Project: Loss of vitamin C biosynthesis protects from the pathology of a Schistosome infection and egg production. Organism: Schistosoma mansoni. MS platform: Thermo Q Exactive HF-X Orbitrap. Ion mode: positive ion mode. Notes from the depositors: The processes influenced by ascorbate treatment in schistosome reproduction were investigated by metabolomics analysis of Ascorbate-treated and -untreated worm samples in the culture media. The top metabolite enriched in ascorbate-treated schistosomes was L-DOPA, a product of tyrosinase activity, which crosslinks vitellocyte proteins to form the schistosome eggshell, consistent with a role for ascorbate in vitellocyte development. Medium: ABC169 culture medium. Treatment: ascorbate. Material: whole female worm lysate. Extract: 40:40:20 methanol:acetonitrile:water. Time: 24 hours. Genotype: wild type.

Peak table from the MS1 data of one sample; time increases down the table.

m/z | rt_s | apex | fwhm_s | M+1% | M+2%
154.005 | 597 | 1.7e5 | 14 | - | -
419.314 | 597 | 1.6e5 | 34 | - | -
102.034 | 597 | 1.5e5 | 10 | - | -
139.017 | 597 | 1.1e5 | 20 | - | -
365.206 | 597 | 1.1e5 | 41 | - | -
591.981 | 597 | 1.1e5 | 18 | - | -
403.179 | 597 | 1.0e5 | 21 | - | -
382.043 | 597 | 9.4e4 | 37 | - | -
560.924 | 597 | 8.4e4 | 15 | - | -
601.950 | 597 | 7.3e4 | 13 | - | -
211.107 | 597 | 7.2e4 | 38 | - | -
912.005 | 597 | 6.3e4 | 13 | - | -
242.175 | 597 | 6.2e4 | 9 | - | -
97.065 | 597 | 4.6e4 | 9 | - | -
293.097 | 598 | 8.0e5 | 14 | - | -
140.001 | 598 | 4.6e5 | 15 | - | -
222.054 | 598 | 3.5e5 | 15 | - | -
627.947 | 598 | 2.5e5 | 21 | - | -
194.084 | 598 | 1.9e5 | 31 | - | -
204.995 | 598 | 1.6e5 | 23 | - | -
307.082 | 598 | 1.3e5 | 23 | - | -
563.922 | 598 | 1.3e5 | 14 | - | -
206.991 | 598 | 1.2e5 | 17 | - | -
127.000 | 598 | 1.1e5 | 16 | - | -
213.093 | 598 | 1.0e5 | 11 | - | -
208.990 | 598 | 9.6e4 | 13 | - | -
589.950 | 598 | 8.0e4 | 10 | - | -
109.101 | 598 | 7.7e4 | 35 | - | -
465.142 | 598 | 6.4e4 | 15 | - | -
204.086 | 598 | 6.3e4 | 8 | - | -
132.491 | 598 | 5.7e4 | 7 | - | -
158.012 | 598 | 5.4e4 | 7 | - | -
551.953 | 599 | 1.3e6 | 21 | 34 | -
589.007 | 599 | 5.6e5 | 11 | 23 | -
355.069 | 599 | 2.1e5 | 16 | - | -
508.213 | 599 | 1.9e5 | 14 | - | -
187.126 | 599 | 1.9e5 | 126 | - | -
525.029 | 599 | 1.6e5 | 15 | - | -
154.005 | 599 | 1.6e5 | 9 | - | -
168.069 | 599 | 1.5e5 | 10 | - | -
